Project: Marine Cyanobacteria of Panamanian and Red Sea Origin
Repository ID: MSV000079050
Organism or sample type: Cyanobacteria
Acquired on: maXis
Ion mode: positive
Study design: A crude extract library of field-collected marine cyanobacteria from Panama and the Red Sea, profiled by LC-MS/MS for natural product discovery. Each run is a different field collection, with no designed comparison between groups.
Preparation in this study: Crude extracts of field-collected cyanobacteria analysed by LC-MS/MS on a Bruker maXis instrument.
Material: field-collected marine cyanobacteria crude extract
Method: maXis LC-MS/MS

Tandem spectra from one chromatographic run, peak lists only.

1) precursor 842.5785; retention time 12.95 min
moz = [842.575, 346.165, 782.552, 300.158, 840.648, 503.241, 364.177, 328.148, 272.169, 318.171]
relInt = [100.0, 28.2, 17.6, 12.2, 11.4, 10.2, 9.6, 9.4, 9.1, 8.6]

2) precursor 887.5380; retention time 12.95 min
moz = [887.533, 559.269, 633.305, 885.551, 635.292, 591.259, 560.274, 609.270, 634.308, 636.282]
relInt = [100.0, 63.0, 39.6, 24.7, 21.5, 20.4, 17.7, 16.3, 15.7, 15.4]

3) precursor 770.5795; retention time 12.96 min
moz = [770.573, 768.591, 768.545, 768.638, 767.612, 564.298, 207.104, 146.119, 337.210, 551.291]
relInt = [100.0, 74.7, 55.0, 55.0, 53.1, 50.8, 46.4, 39.7, 36.9, 32.5]

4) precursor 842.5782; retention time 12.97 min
moz = [842.575, 346.164, 300.160, 782.561, 670.428, 318.170, 328.153, 565.246, 364.174, 282.149]
relInt = [100.0, 29.2, 14.3, 13.2, 10.4, 10.4, 10.2, 9.8, 9.2, 8.8]

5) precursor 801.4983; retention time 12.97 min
moz = [801.493, 565.277, 547.268, 564.272, 548.273, 146.113, 799.108, 280.971, 333.139, 799.805]
relInt = [100.0, 20.8, 19.1, 14.0, 12.1, 8.2, 8.0, 7.8, 7.8, 7.4]

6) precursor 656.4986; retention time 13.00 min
moz = [225.077, 549.339, 467.335, 179.068, 207.065, 432.243, 468.337, 197.082, 489.317, 544.354]
relInt = [100.0, 68.6, 68.0, 45.8, 39.0, 27.2, 26.6, 24.3, 24.0, 21.8]

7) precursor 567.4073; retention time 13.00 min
moz = [567.407, 327.191, 313.182, 549.537, 310.305, 548.536, 309.215, 565.424, 282.291, 208.207]
relInt = [100.0, 21.3, 18.2, 12.8, 12.2, 11.2, 10.8, 10.1, 9.6, 9.3]

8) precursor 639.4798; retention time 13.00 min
moz = [225.075, 197.080, 207.065, 467.337, 179.071, 468.339, 226.078, 337.195, 636.378, 151.074]
relInt = [100.0, 21.8, 20.5, 18.7, 18.2, 15.6, 12.1, 12.0, 11.4, 10.9]

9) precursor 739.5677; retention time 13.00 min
moz = [739.564, 684.518, 308.148, 251.094, 575.424, 572.389, 290.140, 632.411, 174.129, 576.432]
relInt = [100.0, 61.9, 56.6, 48.3, 39.7, 38.3, 35.8, 31.0, 26.3, 23.8]

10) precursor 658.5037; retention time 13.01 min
moz = [225.076, 549.340, 658.503, 489.319, 207.065, 179.070, 656.487, 601.443, 437.216, 377.195]
relInt = [100.0, 61.4, 50.1, 36.8, 32.5, 29.5, 28.2, 25.3, 24.7, 20.7]

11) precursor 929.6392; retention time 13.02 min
moz = [929.641, 926.654, 372.179, 927.677, 869.627, 323.112, 390.188, 324.119, 871.619, 308.171]
relInt = [100.0, 19.0, 14.9, 14.0, 13.6, 10.4, 9.3, 8.6, 8.5, 7.7]

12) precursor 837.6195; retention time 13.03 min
moz = [346.165, 782.553, 364.175, 835.572, 730.443, 670.429, 300.163, 347.168, 328.158, 783.573]
relInt = [100.0, 69.7, 42.1, 37.3, 27.9, 24.4, 24.0, 22.5, 21.6, 21.5]
